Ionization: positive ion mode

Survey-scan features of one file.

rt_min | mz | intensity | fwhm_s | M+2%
17.13 | 603.572 | 2.8e1 | 5 | -
17.13 | 619.444 | 2.8e1 | 10 | -
17.13 | 716.710 | 2.7e1 | 9 | -
17.13 | 670.622 | 2.6e1 | 7 | -
17.13 | 673.647 | 2.1e1 | 6 | -
17.13 | 689.178 | 2.0e1 | 5 | -
17.13 | 440.956 | 2.0e1 | 5 | -
17.13 | 657.622 | 2.0e1 | 4 | -
17.14 | 552.555 | 7.1e1 | 7 | -
17.14 | 672.654 | 3.7e1 | 6 | -
17.14 | 621.615 | 3.5e1 | 6 | -
17.14 | 577.551 | 2.7e1 | 7 | -
17.14 | 498.912 | 2.4e1 | 8 | -
17.14 | 545.468 | 2.2e1 | 6 | -
17.14 | 696.651 | 2.1e1 | 4 | -
17.14 | 557.473 | 1.9e1 | 5 | -
17.14 | 699.215 | 1.9e1 | 3 | -
17.14 | 746.770 | 1.9e1 | 6 | -
17.15 | 273.171 | 5.3e1 | 15 | -
17.15 | 605.584 | 4.2e1 | 9 | -
17.15 | 229.143 | 3.9e1 | 17 | -
17.15 | 651.663 | 3.2e1 | 4 | -
17.15 | 698.221 | 2.9e1 | 6 | -
17.15 | 506.470 | 2.7e1 | 6 | -
17.15 | 575.541 | 2.4e1 | 4 | -
17.15 | 217.106 | 2.0e1 | 9 | -
17.15 | 583.494 | 1.7e1 | 5 | -
17.15 | 257.137 | 1.7e1 | 5 | -
17.16 | 568.579 | 5.7e1 | 18 | -
17.16 | 469.932 | 3.8e1 | 4 | -
17.16 | 593.597 | 3.8e1 | 5 | -
17.16 | 567.566 | 3.2e1 | 6 | -
17.16 | 704.713 | 2.5e1 | 6 | -
17.16 | 689.690 | 2.5e1 | 4 | -
17.17 | 684.212 | 4.7e1 | 5 | -
17.17 | 685.214 | 3.6e1 | 4 | -
17.17 | 670.631 | 3.1e1 | 8 | -
17.17 | 541.546 | 2.1e1 | 4 | -
17.17 | 707.726 | 1.7e1 | 9 | -
17.18 | 604.576 | 6.1e1 | 3 | -
17.18 | 524.513 | 4.3e1 | 8 | -
17.18 | 563.525 | 4.0e1 | 4 | -
17.18 | 560.516 | 3.8e1 | 10 | -
17.18 | 600.544 | 3.7e1 | 6 | -
17.18 | 692.699 | 3.6e1 | 3 | -
17.18 | 631.598 | 3.2e1 | 8 | -
17.18 | 535.490 | 2.8e1 | 8 | -
17.18 | 679.705 | 2.5e1 | 7 | -
17.18 | 496.488 | 2.4e1 | 4 | -
17.18 | 625.642 | 2.3e1 | 9 | -
17.18 | 413.266 | 5.6e1 | 8 | -
17.18 | 566.897 | 2.9e1 | 7 | -
17.18 | 714.689 | 2.6e1 | 4 | -
17.19 | 656.617 | 4.0e1 | 14 | -
17.19 | 535.502 | 2.2e1 | 15 | -
17.19 | 526.427 | 2.0e1 | 6 | -
17.19 | 702.853 | 1.7e1 | 4 | -
17.20 | 622.634 | 7.2e1 | 5 | -
17.20 | 550.532 | 6.4e1 | 33 | -
17.20 | 660.646 | 6.3e1 | 23 | -
17.20 | 579.569 | 4.6e1 | 14 | -
17.20 | 422.344 | 4.0e1 | 5 | -
17.20 | 553.554 | 3.2e1 | 19 | -
17.20 | 589.548 | 3.0e1 | 17 | -
17.20 | 494.470 | 2.5e1 | 6 | -
17.20 | 659.630 | 2.0e1 | 5 | -
17.21 | 630.598 | 5.4e1 | 9 | -
17.21 | 588.559 | 4.5e1 | 5 | -
17.21 | 635.622 | 4.5e1 | 12 | -
17.21 | 487.361 | 4.4e1 | 10 | -
17.21 | 685.429 | 2.9e1 | 4 | -
17.21 | 673.640 | 2.7e1 | 5 | -
17.21 | 215.129 | 2.6e1 | 7 | -
17.21 | 506.462 | 2.6e1 | 5 | -
17.21 | 860.619 | 2.5e1 | 4 | -
17.21 | 598.624 | 2.2e1 | 4 | -
17.21 | 773.800 | 1.8e1 | 5 | -
17.22 | 632.613 | 7.8e1 | 16 | -
17.22 | 421.331 | 7.8e1 | 17 | -
17.22 | 618.595 | 7.2e1 | 28 | -
17.22 | 638.648 | 5.3e1 | 7 | -
17.22 | 590.559 | 5.3e1 | 5 | -
17.22 | 692.708 | 4.5e1 | 5 | -
17.22 | 642.598 | 3.9e1 | 4 | -
17.22 | 508.481 | 3.7e1 | 14 | -
17.22 | 614.563 | 3.3e1 | 7 | -
17.22 | 684.218 | 3.0e1 | 3 | -
17.22 | 612.634 | 2.5e1 | 3 | -
17.22 | 326.880 | 2.4e1 | 14 | -
17.22 | 523.503 | 2.1e1 | 4 | -
17.22 | 558.520 | 1.9e1 | 2 | -
17.23 | 443.329 | 5.1e1 | 6 | -
17.23 | 688.675 | 4.4e1 | 7 | -
17.23 | 304.976 | 3.9e1 | 17 | -
17.23 | 510.501 | 3.7e1 | 14 | -
17.23 | 512.525 | 3.1e1 | 11 | -
17.23 | 716.704 | 3.0e1 | 20 | -
17.23 | 569.577 | 2.8e1 | 5 | -
17.23 | 617.580 | 2.7e1 | 4 | -
17.23 | 613.536 | 2.0e1 | 4 | -
17.23 | 676.672 | 6.3e1 | 5 | -
17.23 | 609.612 | 4.5e1 | 18 | -
17.23 | 565.549 | 4.0e1 | 9 | -
17.23 | 665.677 | 2.5e1 | 6 | -
17.23 | 744.731 | 1.9e1 | 6 | -
17.23 | 756.737 | 1.8e1 | 6 | -
17.24 | 430.914 | 7.0e1 | 19 | -
17.24 | 662.656 | 6.4e1 | 20 | -
17.24 | 616.587 | 5.3e1 | 6 | -
17.24 | 595.600 | 4.7e1 | 5 | -
17.24 | 146.980 | 3.3e1 | 22 | -
17.24 | 575.417 | 3.2e1 | 12 | -
17.24 | 542.560 | 2.9e1 | 5 | -
17.24 | 414.274 | 1.6e1 | 10 | -
17.25 | 552.548 | 7.2e1 | 28 | -
17.25 | 582.602 | 6.7e1 | 7 | -
17.25 | 596.608 | 6.1e1 | 4 | -
17.25 | 674.664 | 4.9e1 | 8 | -
17.25 | 672.644 | 4.6e1 | 23 | -
17.25 | 510.507 | 4.6e1 | 5 | -
17.25 | 591.563 | 2.9e1 | 6 | -
17.25 | 541.548 | 2.3e1 | 3 | -
17.25 | 444.335 | 2.2e1 | 8 | -
17.25 | 511.496 | 2.0e1 | 8 | -
17.25 | 197.977 | 2.0e1 | 16 | -
17.26 | 602.565 | 5.5e1 | 32 | -
17.26 | 522.506 | 4.5e1 | 8 | -
17.26 | 639.668 | 2.9e1 | 4 | -
17.26 | 537.513 | 2.2e1 | 4 | -
17.26 | 440.955 | 1.9e1 | 4 | -
17.26 | 741.877 | 1.8e1 | 4 | -
17.26 | 365.893 | 1.6e1 | 7 | -
17.27 | 650.659 | 6.8e1 | 52 | -
17.27 | 399.313 | 5.2e1 | 14 | -
17.27 | 469.924 | 4.8e1 | 18 | -
17.27 | 548.520 | 4.2e1 | 8 | -
17.27 | 637.646 | 3.8e1 | 10 | -
17.27 | 182.191 | 3.3e1 | 18 | -
17.27 | 619.602 | 3.3e1 | 3 | -
17.27 | 520.493 | 2.5e1 | 5 | -
17.27 | 102.093 | 1.7e1 | 12 | -
17.28 | 273.168 | 5.5e1 | 17 | -
17.28 | 560.514 | 3.2e1 | 6 | -
17.28 | 583.603 | 2.9e1 | 5 | -
17.28 | 355.287 | 2.8e1 | 21 | -
17.28 | 684.640 | 1.8e1 | 6 | -
17.28 | 648.642 | 8.1e1 | 37 | -
17.28 | 362.927 | 5.7e1 | 27 | -
17.28 | 551.536 | 3.6e1 | 5 | -
17.28 | 537.914 | 2.7e1 | 3 | -
17.28 | 615.555 | 2.5e1 | 4 | -
17.28 | 585.512 | 2.3e1 | 4 | -
17.28 | 492.448 | 1.9e1 | 4 | -
17.29 | 652.671 | 5.2e1 | 7 | -
17.29 | 355.282 | 3.4e1 | 4 | -
17.29 | 647.626 | 3.1e1 | 9 | -
17.29 | 549.504 | 2.9e1 | 5 | -
17.29 | 601.539 | 2.6e1 | 3 | -
17.29 | 558.497 | 2.3e1 | 6 | -
17.29 | 629.589 | 1.9e1 | 5 | -
17.29 | 770.836 | 1.8e1 | 6 | -
17.30 | 611.620 | 3.1e1 | 4 | -
17.30 | 730.722 | 2.6e1 | 4 | -
17.30 | 668.613 | 2.5e1 | 5 | -
17.30 | 518.479 | 2.0e1 | 5 | -
17.30 | 726.684 | 1.8e1 | 6 | -
17.30 | 103.960 | 1.8e1 | 7 | -
17.31 | 564.549 | 7.1e1 | 20 | -
17.31 | 443.329 | 4.2e1 | 15 | -
17.31 | 413.274 | 3.9e1 | 7 | -
17.31 | 692.695 | 3.8e1 | 3 | -
17.31 | 512.522 | 3.1e1 | 7 | -
17.32 | 574.534 | 4.8e1 | 17 | -
17.32 | 508.490 | 2.6e1 | 6 | -
17.32 | 689.689 | 2.1e1 | 6 | -
17.32 | 616.463 | 1.8e1 | 4 | -
17.33 | 618.603 | 6.4e1 | 4 | -
17.33 | 644.612 | 5.4e1 | 15 | -
17.33 | 524.521 | 4.5e1 | 21 | -
17.33 | 642.590 | 3.7e1 | 13 | -
17.33 | 547.492 | 1.9e1 | 11 | -
17.34 | 610.620 | 6.3e1 | 4 | -
17.34 | 630.592 | 4.8e1 | 3 | -
17.34 | 102.128 | 2.9e1 | 4 | -
17.34 | 555.565 | 2.7e1 | 11 | -
17.34 | 569.590 | 2.5e1 | 6 | -
17.34 | 659.634 | 2.5e1 | 4 | -
17.34 | 561.514 | 2.4e1 | 7 | -
17.34 | 676.669 | 6.0e1 | 7 | -
17.34 | 572.519 | 2.8e1 | 10 | -
17.34 | 702.858 | 2.3e1 | 6 | -
17.34 | 124.092 | 1.6e1 | 5 | -
17.35 | 596.615 | 6.7e1 | 4 | -
17.35 | 576.549 | 5.9e1 | 34 | -
17.35 | 635.630 | 4.5e1 | 7 | -
17.35 | 621.613 | 4.4e1 | 13 | -
17.35 | 678.693 | 4.3e1 | 3 | -
17.35 | 579.559 | 3.9e1 | 8 | -
17.35 | 532.482 | 3.3e1 | 19 | -
17.35 | 649.649 | 2.7e1 | 3 | -
17.35 | 766.744 | 2.0e1 | 5 | -
17.36 | 593.581 | 4.5e1 | 37 | -
17.36 | 605.576 | 3.9e1 | 3 | -
17.36 | 526.532 | 3.8e1 | 11 | -
17.36 | 656.609 | 3.5e1 | 6 | -
17.36 | 591.567 | 2.8e1 | 4 | -
17.36 | 500.513 | 1.9e1 | 5 | -
17.37 | 611.630 | 3.4e1 | 8 | -
17.37 | 566.880 | 2.9e1 | 4 | -
17.37 | 677.666 | 2.6e1 | 2 | -
17.37 | 605.902 | 2.5e1 | 15 | -
17.38 | 582.595 | 6.0e1 | 27 | -
17.38 | 619.597 | 3.8e1 | 11 | -
17.38 | 680.698 | 3.2e1 | 6 | -
17.38 | 419.315 | 3.0e1 | 12 | -
17.38 | 215.124 | 3.0e1 | 12 | -
17.38 | 668.621 | 2.6e1 | 4 | -
17.38 | 182.189 | 2.6e1 | 5 | -
17.38 | 217.102 | 2.5e1 | 6 | -
17.38 | 629.583 | 2.2e1 | 4 | -
17.38 | 498.503 | 2.0e1 | 4 | -
17.39 | 636.643 | 7.8e1 | 25 | -
17.39 | 352.359 | 6.9e1 | 3 | -
17.39 | 554.564 | 5.7e1 | 17 | -
17.39 | 609.609 | 4.0e1 | 5 | -
17.39 | 534.503 | 3.9e1 | 19 | -
17.39 | 675.660 | 3.4e1 | 4 | -
17.39 | 577.546 | 3.3e1 | 13 | -
17.39 | 659.638 | 2.2e1 | 5 | -
17.39 | 640.577 | 2.0e1 | 4 | -
17.39 | 440.949 | 1.8e1 | 4 | -
17.39 | 606.599 | 8.0e1 | 27 | -
17.39 | 568.579 | 5.9e1 | 19 | -
17.39 | 540.548 | 4.9e1 | 13 | -
17.39 | 443.338 | 3.2e1 | 5 | -
17.39 | 823.554 | 3.0e1 | 7 | -
17.39 | 597.624 | 3.0e1 | 4 | -
17.39 | 639.663 | 2.5e1 | 8 | -
17.39 | 726.683 | 1.7e1 | 5 | -
17.40 | 686.662 | 3.5e1 | 5 | -
17.40 | 656.618 | 3.4e1 | 7 | -
17.40 | 670.628 | 3.1e1 | 9 | -
17.40 | 617.588 | 2.5e1 | 4 | -
17.40 | 433.335 | 2.1e1 | 8 | -
17.40 | 710.688 | 2.1e1 | 4 | -
17.40 | 730.712 | 1.9e1 | 5 | -
17.40 | 236.979 | 1.8e1 | 6 | -
17.41 | 644.609 | 5.0e1 | 10 | -
17.41 | 455.312 | 4.3e1 | 7 | -
17.41 | 611.614 | 3.7e1 | 5 | -
17.41 | 661.649 | 3.3e1 | 5 | -
17.41 | 698.666 | 2.6e1 | 5 | -
17.41 | 521.481 | 2.2e1 | 4 | -
17.41 | 339.343 | 2.1e1 | 5 | -
17.41 | 570.472 | 1.8e1 | 4 | -
17.41 | 365.891 | 1.6e1 | 9 | -
17.42 | 596.607 | 7.5e1 | 6 | -
17.42 | 624.644 | 7.1e1 | 11 | -
17.42 | 229.141 | 3.8e1 | 20 | -
17.42 | 625.640 | 3.5e1 | 11 | -
17.42 | 575.538 | 3.3e1 | 14 | -
17.42 | 706.730 | 2.7e1 | 3 | -
17.42 | 506.466 | 2.1e1 | 5 | -
17.42 | 559.492 | 1.9e1 | 4 | -
17.43 | 658.632 | 5.5e1 | 28 | -
17.43 | 595.596 | 4.1e1 | 3 | -
17.43 | 591.571 | 3.4e1 | 5 | -
17.43 | 605.579 | 3.2e1 | 5 | -
17.43 | 563.525 | 2.8e1 | 6 | -
17.43 | 698.655 | 2.7e1 | 12 | -
17.43 | 653.673 | 2.4e1 | 11 | -
17.43 | 667.693 | 2.4e1 | 3 | -
17.43 | 728.696 | 2.4e1 | 6 | -
17.43 | 689.676 | 2.0e1 | 5 | -
17.43 | 103.955 | 2.0e1 | 9 | -
17.44 | 588.543 | 5.1e1 | 9 | -
17.44 | 536.516 | 5.0e1 | 15 | -
17.44 | 574.527 | 4.0e1 | 10 | -
17.44 | 561.515 | 2.7e1 | 13 | -
17.44 | 700.674 | 2.6e1 | 2 | -
17.44 | 702.870 | 2.5e1 | 7 | -
17.44 | 535.510 | 2.4e1 | 5 | -
17.44 | 673.646 | 2.4e1 | 4 | -
17.44 | 615.552 | 2.3e1 | 6 | -
17.44 | 530.838 | 2.1e1 | 6 | -
17.44 | 732.729 | 2.1e1 | 5 | -
17.44 | 186.148 | 2.1e1 | 3 | -
17.45 | 676.682 | 6.0e1 | 8 | -
17.45 | 567.560 | 4.0e1 | 8 | -
17.45 | 684.645 | 3.0e1 | 8 | -
17.45 | 598.623 | 2.6e1 | 9 | -
17.45 | 639.674 | 2.3e1 | 4 | -
17.45 | 541.559 | 2.3e1 | 13 | -
17.45 | 533.479 | 2.0e1 | 4 | -
17.45 | 773.809 | 1.9e1 | 6 | -
17.45 | 544.479 | 1.8e1 | 5 | -
17.45 | 508.935 | 1.8e1 | 5 | -
17.45 | 693.737 | 1.6e1 | 5 | -
17.45 | 660.644 | 6.3e1 | 25 | -
17.45 | 538.533 | 5.8e1 | 33 | -
17.45 | 129.988 | 5.2e1 | 47 | -
17.45 | 623.639 | 4.4e1 | 11 | -
17.45 | 546.507 | 2.8e1 | 6 | -
17.45 | 706.716 | 2.7e1 | 4 | -
17.45 | 705.825 | 2.3e1 | 3 | -
17.45 | 484.491 | 2.0e1 | 4 | -
17.46 | 604.581 | 7.0e1 | 33 | -
17.46 | 652.677 | 5.1e1 | 3 | -
17.46 | 665.684 | 3.7e1 | 7 | -
17.46 | 512.514 | 3.4e1 | 5 | -
17.46 | 600.551 | 3.3e1 | 6 | -
17.46 | 563.540 | 3.0e1 | 8 | -
17.46 | 547.505 | 2.4e1 | 8 | -
17.46 | 102.090 | 2.2e1 | 6 | -
17.47 | 580.588 | 8.1e1 | 13 | -
17.47 | 616.581 | 6.1e1 | 12 | -
17.47 | 597.607 | 3.5e1 | 13 | -
17.47 | 663.667 | 3.2e1 | 4 | -
17.47 | 575.543 | 2.7e1 | 5 | -
17.47 | 643.588 | 1.9e1 | 5 | -
17.47 | 707.736 | 1.7e1 | 4 | -
17.48 | 548.517 | 5.2e1 | 14 | -
17.48 | 215.126 | 3.3e1 | 4 | -
17.48 | 534.506 | 3.2e1 | 6 | -
17.48 | 573.513 | 2.1e1 | 5 | -
17.48 | 668.697 | 1.9e1 | 3 | -
17.49 | 610.625 | 7.5e1 | 30 | -
17.49 | 630.597 | 5.7e1 | 11 | -
17.49 | 678.686 | 4.6e1 | 7 | -
17.49 | 628.580 | 3.6e1 | 16 | -
17.49 | 647.633 | 3.3e1 | 14 | -
17.49 | 626.671 | 2.9e1 | 3 | -
17.49 | 668.608 | 2.8e1 | 7 | -
17.49 | 506.481 | 2.3e1 | 3 | -
17.49 | 673.896 | 1.9e1 | 6 | -
17.50 | 574.539 | 4.8e1 | 6 | -
17.50 | 656.620 | 4.3e1 | 4 | -
17.50 | 672.640 | 3.9e1 | 6 | -
17.50 | 617.588 | 3.0e1 | 4 | -
17.50 | 537.917 | 2.8e1 | 8 | -
17.50 | 623.428 | 2.8e1 | 4 | -
17.50 | 557.461 | 2.6e1 | 3 | -
17.50 | 556.573 | 2.5e1 | 6 | -
17.50 | 558.508 | 2.1e1 | 11 | -
17.50 | 584.619 | 2.0e1 | 4 | -
17.50 | 236.989 | 1.7e1 | 5 | -
17.50 | 560.516 | 4.2e1 | 9 | -
17.50 | 553.557 | 3.9e1 | 3 | -
17.50 | 524.515 | 3.9e1 | 8 | -
17.50 | 649.647 | 3.9e1 | 9 | -
17.50 | 661.642 | 3.3e1 | 12 | -
17.50 | 714.686 | 3.0e1 | 5 | -
17.50 | 523.503 | 2.3e1 | 7 | -
17.50 | 544.490 | 2.0e1 | 7 | -
17.51 | 634.629 | 8.1e1 | 36 | -
17.51 | 540.554 | 4.7e1 | 8 | -
17.51 | 273.171 | 4.7e1 | 5 | -
17.51 | 704.704 | 3.6e1 | 12 | -
17.51 | 679.703 | 2.8e1 | 7 | -
17.51 | 569.593 | 2.1e1 | 5 | -
17.51 | 518.468 | 2.1e1 | 9 | -
17.51 | 509.490 | 2.1e1 | 7 | -
17.51 | 707.708 | 1.8e1 | 4 | -
17.52 | 590.566 | 7.3e1 | 36 | -
17.52 | 596.612 | 6.1e1 | 20 | -
17.52 | 579.569 | 4.6e1 | 6 | -
17.52 | 528.543 | 3.3e1 | 11 | -
17.52 | 716.704 | 2.9e1 | 5 | -
17.52 | 494.466 | 2.3e1 | 11 | -
17.52 | 102.094 | 2.1e1 | 4 | -
17.53 | 607.597 | 4.3e1 | 15 | -
17.53 | 690.688 | 3.8e1 | 17 | -
17.53 | 680.687 | 3.5e1 | 3 | -
17.53 | 512.510 | 3.3e1 | 6 | -
17.53 | 534.496 | 3.3e1 | 4 | -
17.53 | 642.609 | 2.5e1 | 4 | -
17.53 | 708.732 | 2.4e1 | 6 | -
17.53 | 691.704 | 2.4e1 | 5 | -
17.53 | 399.319 | 2.3e1 | 5 | -
17.53 | 712.676 | 2.1e1 | 7 | -
17.53 | 571.476 | 2.0e1 | 6 | -
17.54 | 610.632 | 6.1e1 | 6 | -
17.54 | 536.514 | 4.4e1 | 18 | -
17.54 | 539.538 | 2.7e1 | 6 | -
17.55 | 646.627 | 7.5e1 | 45 | -
17.55 | 564.548 | 6.6e1 | 17 | -
17.55 | 662.661 | 6.0e1 | 9 | -
17.55 | 550.532 | 5.9e1 | 17 | -
17.55 | 674.659 | 5.5e1 | 24 | -
17.55 | 676.673 | 5.0e1 | 7 | -
17.55 | 644.605 | 4.0e1 | 6 | -
17.55 | 595.605 | 3.7e1 | 6 | -
17.55 | 577.551 | 3.6e1 | 14 | -
17.55 | 526.537 | 3.4e1 | 8 | -
17.55 | 537.521 | 3.2e1 | 7 | -
17.55 | 553.552 | 2.8e1 | 5 | -
17.55 | 304.977 | 2.5e1 | 7 | -
17.55 | 484.485 | 2.5e1 | 6 | -
17.55 | 585.510 | 2.0e1 | 5 | -
17.55 | 576.915 | 1.7e1 | 5 | -
